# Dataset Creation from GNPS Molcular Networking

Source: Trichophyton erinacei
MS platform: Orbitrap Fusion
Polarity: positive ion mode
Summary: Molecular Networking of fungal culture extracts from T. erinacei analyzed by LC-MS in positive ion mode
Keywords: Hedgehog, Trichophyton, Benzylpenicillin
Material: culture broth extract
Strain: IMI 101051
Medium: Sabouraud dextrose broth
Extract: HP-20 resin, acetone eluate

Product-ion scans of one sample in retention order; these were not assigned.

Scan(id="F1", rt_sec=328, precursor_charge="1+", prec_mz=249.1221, peaks=[(167.0670,278),(168.0140,127),(169.0960,181),(177.9170,53),(178.8180,43),(193.1941,118),(195.0321,238),(206.1451,1000),(207.0990,558),(213.1510,151),(218.8760,121),(219.9711,407),(221.1591,723),(222.1201,312),(223.1640,895),(224.1261,158),(225.1681,528),(230.2860,55),(231.1281,227),(232.1940,92),(233.1790,53),(234.0860,603),(235.1620,68),(236.0740,145),(237.0360,66),(237.9000,44),(242.1880,47),(243.9001,161)])

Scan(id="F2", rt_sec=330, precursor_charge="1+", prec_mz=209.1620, peaks=[(149.1131,216),(161.1181,110),(163.1511,242),(164.0600,34),(165.0461,80),(173.1231,58),(191.1350,1000),(192.1150,98)])

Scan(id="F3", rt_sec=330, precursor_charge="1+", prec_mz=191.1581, peaks=[(147.0480,55),(148.1271,61),(149.1441,283),(150.0401,35),(161.0901,274),(162.1991,67),(163.1421,1000),(164.1020,101),(173.1201,298),(174.0430,36)])

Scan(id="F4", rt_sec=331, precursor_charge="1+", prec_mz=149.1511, peaks=[(83.0410,36),(92.0220,42),(108.1340,76),(120.0400,56),(121.0821,293),(131.9530,57),(133.0901,402),(134.0961,1000),(134.9810,80),(139.0780,37)])

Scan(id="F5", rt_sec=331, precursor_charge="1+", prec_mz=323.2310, peaks=[(95.9910,77),(141.1031,36),(164.1431,756),(165.1441,186),(210.0831,1000),(211.0631,157),(277.1561,774),(278.1471,183),(295.0840,41),(296.1980,34),(306.0911,50)])

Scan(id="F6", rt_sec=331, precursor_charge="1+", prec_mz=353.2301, peaks=[(210.1351,30),(255.1010,58),(294.0800,39),(305.1711,1000),(306.1581,434),(307.1511,87),(308.1280,72),(309.0710,35),(323.1960,385),(324.1561,101),(325.1901,103),(326.1410,48),(334.1171,73),(335.1591,468),(336.1551,199)])

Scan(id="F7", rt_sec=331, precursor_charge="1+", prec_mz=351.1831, peaks=[(180.0641,94),(189.0961,86),(194.0961,82),(205.9341,96),(222.0040,81),(229.2781,75),(230.0790,153),(231.0561,140),(235.0771,124),(238.1270,102),(249.8951,79),(254.1080,80),(278.1360,144),(280.2321,113),(282.3040,103),(288.1551,97),(302.9720,114),(305.0650,231),(306.0721,310),(306.9791,106),(308.0800,76),(309.0441,94),(316.0731,146),(321.2570,255),(323.1711,328),(324.1610,404),(333.1550,1000),(334.1831,986)])

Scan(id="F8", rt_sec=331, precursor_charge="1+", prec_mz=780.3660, peaks=[(339.0611,36),(438.2870,120),(439.2231,30),(495.2681,39),(509.2021,288),(510.1950,46),(513.2980,52),(566.1100,38),(580.3011,137),(581.2231,65),(590.2730,46),(608.2830,1000),(609.2770,297),(610.2751,928),(611.3020,345),(612.2001,34),(647.2590,225),(648.2460,95),(665.3051,406),(666.2880,122),(762.3550,59)])

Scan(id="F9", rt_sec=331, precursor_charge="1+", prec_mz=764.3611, peaks=[(339.1230,77),(438.1970,310),(439.2231,43),(455.1301,79),(495.0901,49),(509.2061,489),(510.2581,144),(567.3420,52),(580.2490,116),(581.0740,52),(593.1351,51),(594.2571,471),(595.1790,96),(608.2761,725),(609.2581,222),(647.3541,97),(648.1470,57),(651.3450,45),(662.3420,117),(665.2560,420),(666.2690,124),(667.3521,88),(668.4120,61),(719.3511,48),(736.3420,1000),(737.2960,269),(746.2991,828),(747.3511,223)])

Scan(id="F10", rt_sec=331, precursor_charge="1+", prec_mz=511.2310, peaks=[(155.0350,66),(198.1781,34),(226.1541,85),(244.1480,154),(268.0021,62),(269.2220,45),(301.1391,124),(311.0930,54),(339.1281,247),(340.1020,52),(396.8681,36),(408.3501,42),(412.1861,38),(413.2931,65),(414.2061,1000),(415.1001,261),(424.2201,126),(436.1890,112),(436.9971,53),(454.2210,38),(482.1750,73),(483.1100,34),(492.2701,43),(493.2321,105),(494.2660,36)])

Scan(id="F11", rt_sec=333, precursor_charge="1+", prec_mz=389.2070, peaks=[(245.1411,156),(323.2440,956),(324.1760,67),(353.2281,118),(371.1871,1000),(372.0561,79)])

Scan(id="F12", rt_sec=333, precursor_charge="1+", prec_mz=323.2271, peaks=[(96.1261,106),(141.1361,43),(164.1021,987),(165.0891,129),(210.1111,1000),(211.1021,101),(277.1451,644),(278.1420,176)])

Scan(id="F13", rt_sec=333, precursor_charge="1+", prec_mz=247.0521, peaks=[(144.0920,255),(188.0771,42),(201.0981,76),(202.1601,79),(229.0671,1000),(230.0801,303)])

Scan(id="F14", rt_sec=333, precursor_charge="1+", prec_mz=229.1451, peaks=[(144.0561,35),(156.0881,885),(157.1271,65),(168.0961,550),(169.0171,89),(170.0891,325),(183.0781,1000),(184.0621,330),(185.0791,188),(186.1710,48),(201.1291,59),(202.1090,106),(211.2481,45),(212.0331,130)])

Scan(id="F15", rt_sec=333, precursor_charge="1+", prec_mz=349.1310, peaks=[(130.0981,84),(156.1431,69),(170.1200,76),(173.0591,117),(184.0671,120),(188.1230,55),(202.0680,518),(202.9501,85),(212.0791,165),(229.1330,268),(230.0540,290),(253.9911,84),(258.0700,100),(271.0401,83),(276.1330,161),(282.1250,61),(284.1390,68),(290.1731,114),(296.0320,74),(300.9530,56),(304.2201,89),(313.0840,67),(314.0280,74),(321.0981,75),(330.1780,173),(331.1861,1000),(332.0571,523),(333.0650,62)])

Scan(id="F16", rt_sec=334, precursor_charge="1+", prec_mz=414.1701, peaks=[(143.1601,97),(171.1581,266),(172.0391,32),(226.1271,113),(242.1761,226),(244.2061,59),(286.0961,1000),(286.9921,88),(301.1611,117),(339.0460,36)])

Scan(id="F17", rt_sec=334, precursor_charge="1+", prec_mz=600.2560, peaks=[(286.1530,114),(298.0940,59),(343.0881,204),(436.3210,49),(455.2140,90),(456.2861,96),(472.1930,56),(487.2881,52),(525.1440,85),(526.1610,54),(533.2531,161),(534.1910,196),(535.1940,88),(536.9161,93),(545.2250,51),(546.2250,56),(555.2241,102),(563.3060,223),(564.1650,209),(565.1771,179),(571.1880,126),(572.1161,106),(573.2070,82),(581.2781,443),(582.2391,905),(583.2401,1000),(584.1540,161),(591.2621,87)])

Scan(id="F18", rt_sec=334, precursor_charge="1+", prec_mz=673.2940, peaks=[(242.1360,95),(338.2021,46),(356.2001,810),(357.1551,180),(387.1971,38),(415.1911,59),(431.1741,41),(488.1730,83),(489.1360,36),(503.2931,175),(504.3191,55),(531.1841,279),(532.2241,115),(559.2010,1000),(560.1901,278),(561.1771,34),(577.1990,39),(655.2460,73),(656.1870,43)])

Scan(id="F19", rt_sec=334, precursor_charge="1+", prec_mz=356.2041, peaks=[(115.1151,68),(141.1731,52),(171.0680,186),(186.1011,275),(214.1470,35),(242.1451,1000),(243.1121,175),(338.1211,253),(339.2301,38)])

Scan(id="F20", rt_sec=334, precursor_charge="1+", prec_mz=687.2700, peaks=[(370.1451,56),(446.1530,46),(616.2661,36),(659.2791,365),(660.2911,93),(669.2451,1000),(670.2861,255)])

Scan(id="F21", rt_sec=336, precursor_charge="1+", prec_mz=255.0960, peaks=[(182.1451,47),(195.1101,152),(206.1421,30),(207.1301,111),(208.0950,37),(209.1251,470),(210.0511,83),(211.1111,114),(219.1041,57),(225.1241,87),(237.1100,1000),(238.1050,209)])

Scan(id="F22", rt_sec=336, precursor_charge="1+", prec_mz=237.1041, peaks=[(182.1580,230),(183.1191,42),(195.0901,110),(206.1281,54),(207.1461,353),(208.1331,129),(209.1031,1000),(210.1431,125),(219.1381,537),(220.1340,150),(222.0971,89)])

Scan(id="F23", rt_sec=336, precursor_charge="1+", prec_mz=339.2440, peaks=[(115.0810,104),(169.1131,1000),(223.1871,65),(225.1841,285),(226.2670,100),(254.1311,224),(268.2021,352),(322.2711,249)])

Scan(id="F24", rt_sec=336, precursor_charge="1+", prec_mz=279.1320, peaks=[(86.0571,388),(96.1291,38),(98.9571,47),(109.0511,167),(110.1461,42),(111.0920,87),(124.0941,103),(125.1571,35),(138.0611,1000),(138.9940,87),(141.0780,83),(153.0390,57),(165.1081,41),(166.0451,604),(166.9151,105),(169.1331,122),(171.0821,35),(194.1941,143),(195.1310,344),(196.0231,35),(206.1521,93),(222.0111,65),(223.0871,93),(233.1881,49),(234.1521,41),(251.1541,938),(252.1131,165),(261.1100,34)])

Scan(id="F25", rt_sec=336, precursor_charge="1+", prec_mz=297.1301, peaks=[(97.0311,61),(127.0511,41),(130.1321,35),(171.1771,82),(221.1341,69),(249.0890,43),(249.9951,32),(252.1011,39),(267.1311,231),(268.0911,42),(269.1481,1000),(270.0451,65),(278.1611,88),(279.1541,521),(280.0321,80)])

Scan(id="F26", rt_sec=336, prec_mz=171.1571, peaks=[(68.9600,46),(70.0041,46),(74.9310,83),(86.1081,940),(87.0261,259),(114.1540,138),(115.0751,782),(116.0191,60),(126.1331,1000),(127.0010,65),(143.1311,876),(144.1670,66),(154.1381,69)])

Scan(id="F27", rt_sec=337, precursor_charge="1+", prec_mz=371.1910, peaks=[(297.2681,31),(322.2821,41),(323.2060,1000),(324.1890,47),(325.1580,73),(335.1951,44),(342.1480,110),(343.2261,67),(352.1360,43),(353.1781,615),(354.1201,175)])

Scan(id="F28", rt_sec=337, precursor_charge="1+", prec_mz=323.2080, peaks=[(96.0391,100),(141.0161,36),(164.1291,1000),(165.1301,190),(210.1011,941),(211.1200,145),(277.1631,772),(278.1691,207),(305.0890,33)])

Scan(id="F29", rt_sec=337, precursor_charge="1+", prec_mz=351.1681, peaks=[(192.0731,1000),(193.0091,130),(220.0241,716),(220.9731,55),(238.0281,78),(277.0481,32),(305.2021,240),(306.1631,37),(333.0891,118),(334.1001,38)])

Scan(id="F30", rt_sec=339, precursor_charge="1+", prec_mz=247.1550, peaks=[(125.1291,45),(136.0991,1000),(153.0711,189),(202.1161,828),(203.1271,41),(219.1501,106)])

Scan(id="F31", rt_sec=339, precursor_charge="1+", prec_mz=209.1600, peaks=[(69.9731,121),(84.0101,370),(112.0800,48),(125.0411,1000),(126.0681,67),(153.0701,119),(181.1291,567),(181.9891,70)])

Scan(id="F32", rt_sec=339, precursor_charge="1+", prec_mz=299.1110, peaks=[(130.0511,456),(169.1841,74),(209.1141,61),(211.1171,148),(224.1471,49),(227.1411,365),(228.1250,73),(237.1510,40),(238.1480,78),(239.1131,237),(241.2441,38),(243.0201,39),(251.2111,230),(252.1270,173),(253.1371,260),(254.2001,159),(255.0461,1000),(256.0451,337),(263.0861,208),(264.0710,42),(268.1391,90),(269.1580,70),(270.1010,367),(271.1111,250),(272.1410,90),(280.1031,164),(281.1461,516),(282.0351,208)])

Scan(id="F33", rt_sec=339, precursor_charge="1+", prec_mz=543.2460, peaks=[(268.1421,58),(285.1011,241),(325.0290,31),(328.1971,60),(387.1731,64),(396.1671,88),(415.2001,145),(416.1920,35),(444.1660,36),(446.2621,134),(454.0691,31),(458.1600,102),(459.1901,49),(470.1031,156),(471.1590,37),(472.1931,253),(473.1320,48),(497.2591,30),(498.2370,268),(499.1801,95),(515.2350,1000),(516.2371,255),(525.2170,980),(526.1891,292)])

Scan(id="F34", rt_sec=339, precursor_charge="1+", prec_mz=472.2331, peaks=[(228.0541,30),(257.1931,38),(268.1750,74),(290.2050,52),(325.1981,81),(359.1641,46),(375.0830,140),(387.1471,145),(388.1391,37),(427.1550,96),(428.2780,69),(444.2241,978),(445.2460,236),(454.2341,1000),(455.1460,324)])

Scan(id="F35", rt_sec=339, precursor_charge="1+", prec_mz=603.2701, peaks=[(268.1541,36),(290.1821,55),(318.0651,194),(319.1190,35),(336.1200,45),(387.2131,625),(388.2391,102),(415.2071,1000),(416.1880,241),(500.2251,31),(506.1771,331),(507.2400,70),(516.1671,49),(528.1680,53),(585.1230,48),(586.0551,32)])

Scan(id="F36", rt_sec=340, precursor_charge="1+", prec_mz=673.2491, peaks=[(242.0770,106),(260.1731,39),(318.2030,31),(356.1960,1000),(357.0871,103),(415.1441,53),(431.1771,43),(488.1431,52),(503.2010,208),(504.2591,42),(531.2330,175),(532.3710,40),(559.2061,776),(560.1841,233),(577.1480,35),(655.1450,49)])

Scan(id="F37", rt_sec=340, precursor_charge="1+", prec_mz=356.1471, peaks=[(115.0590,98),(141.1331,55),(171.1091,248),(186.1661,345),(187.0731,33),(214.0931,97),(242.1171,1000),(242.9921,231),(338.1501,254)])

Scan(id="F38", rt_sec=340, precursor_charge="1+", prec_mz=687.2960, peaks=[(342.3401,31),(343.1551,34),(370.0601,68),(472.2310,66),(540.2010,55),(559.1611,51),(599.1111,54),(603.0331,40),(617.0681,49),(659.2560,373),(660.2581,147),(669.2590,1000),(670.3240,299)])

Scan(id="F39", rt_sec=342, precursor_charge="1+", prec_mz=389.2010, peaks=[(245.1891,156),(323.1790,1000),(324.1001,107),(341.1211,36),(353.2151,134),(370.1371,34),(371.2101,958),(372.2010,106)])

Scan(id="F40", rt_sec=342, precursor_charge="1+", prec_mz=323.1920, peaks=[(96.0741,105),(141.0781,55),(164.1200,1000),(165.1161,121),(210.1571,970),(211.1711,80),(277.2211,642),(278.1070,203),(305.1151,34)])

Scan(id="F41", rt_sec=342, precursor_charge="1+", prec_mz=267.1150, peaks=[(182.0691,136),(195.0261,31),(207.1330,548),(208.1351,1000),(209.1861,201),(211.1140,85),(219.0850,46),(221.0651,198),(222.0720,47),(223.2431,42),(237.1240,106),(238.1190,61),(239.1481,251),(240.0960,62),(248.1061,57),(249.1181,233),(249.9171,90)])

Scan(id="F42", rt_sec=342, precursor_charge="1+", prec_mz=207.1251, peaks=[(133.8810,44),(160.1000,32),(163.0911,43),(169.0951,31),(178.1661,87),(179.2120,34),(180.0310,54),(189.1070,177),(193.0681,1000),(204.9710,94)])

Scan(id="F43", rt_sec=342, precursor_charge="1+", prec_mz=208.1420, peaks=[(79.0361,64),(81.0111,418),(81.9971,288),(83.0281,148),(107.9980,116),(109.0030,90),(110.0241,107),(111.0141,367),(117.1520,52),(119.0330,94),(119.9121,101),(121.0260,144),(121.9310,55),(124.9231,181),(126.0071,172),(134.1090,182),(135.0941,202),(136.0851,1000),(137.0470,150),(148.1151,243),(149.0411,423),(153.0390,184),(162.0861,224),(164.0760,48),(166.1460,141),(180.1500,290),(181.1621,154),(190.1210,350)])

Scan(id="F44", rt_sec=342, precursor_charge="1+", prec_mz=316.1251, peaks=[(190.1211,1000),(191.0360,107),(204.0251,56),(216.1120,71),(218.0710,38),(255.2691,53),(256.0881,81),(257.1511,31),(260.0591,74),(269.1201,70),(270.1871,104),(271.1171,96),(272.1100,32),(273.1571,52),(274.0480,112),(287.2031,163),(288.1060,271),(289.0901,106),(297.2071,102),(298.1790,131),(299.1181,65)])

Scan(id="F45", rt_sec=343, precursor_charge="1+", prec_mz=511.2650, peaks=[(198.0060,41),(226.1741,93),(244.0461,225),(268.1581,142),(269.0011,31),(283.9180,33),(301.1490,130),(311.2010,69),(339.1251,163),(340.1100,45),(396.0831,34),(397.0311,51),(408.1360,80),(409.1490,38),(414.1831,1000),(415.2121,207),(436.2220,245),(437.1841,93),(492.3531,35),(494.1890,33)])

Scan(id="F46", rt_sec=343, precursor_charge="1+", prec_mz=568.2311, peaks=[(244.1220,194),(244.9311,47),(286.2551,37),(325.1141,152),(339.0350,40),(383.1860,40),(396.2030,38),(414.2271,1000),(415.2270,218),(425.3541,31),(453.2211,33),(475.3761,57),(493.1591,734),(494.1301,173),(511.2851,86),(550.1620,417),(551.2471,207)])

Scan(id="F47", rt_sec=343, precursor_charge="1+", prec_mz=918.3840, peaks=[(383.1620,276),(392.0280,94),(498.8520,102),(511.5041,100),(674.1371,151),(675.2870,250),(676.5810,87),(681.2701,220),(729.2980,91),(748.9001,110),(757.1531,93),(785.3630,106),(802.2170,115),(817.1270,85),(820.1851,127),(842.1380,139),(855.0671,102),(863.1171,128),(870.9051,86),(874.2751,117),(875.3611,165),(881.3230,326),(882.3000,232),(889.2471,135),(896.3230,125),(899.2631,394),(900.4420,1000),(901.3290,494)])

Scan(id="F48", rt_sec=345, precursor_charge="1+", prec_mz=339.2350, peaks=[(115.0620,113),(169.0771,1000),(197.0621,36),(225.2091,428),(226.0500,85),(254.1640,221),(268.1091,376),(322.2450,223)])

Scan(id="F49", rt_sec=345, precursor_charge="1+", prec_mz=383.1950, peaks=[(116.0461,65),(171.0181,68),(173.0771,127),(211.1441,53),(268.1130,56),(286.1371,1000),(287.0991,157),(296.0770,56)])

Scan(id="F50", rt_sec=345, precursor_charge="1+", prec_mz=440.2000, peaks=[(155.0530,37),(171.1341,91),(239.9901,46),(250.0450,42),(268.0970,104),(269.0221,34),(286.1561,1000),(287.1021,113),(325.1731,810),(326.1421,128),(383.2030,55),(422.2130,339),(423.1981,61)])

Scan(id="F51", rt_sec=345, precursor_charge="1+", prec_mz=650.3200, peaks=[(286.1860,193),(325.0961,156),(383.2081,852),(384.1451,121),(422.3080,87),(440.1741,1000),(441.1940,207),(441.8790,39),(448.1391,34),(478.4420,40),(517.3221,42),(535.2101,341),(536.2811,53),(553.2761,37),(563.2581,483),(564.1891,135),(631.4830,49),(632.2841,289),(633.2241,105)])
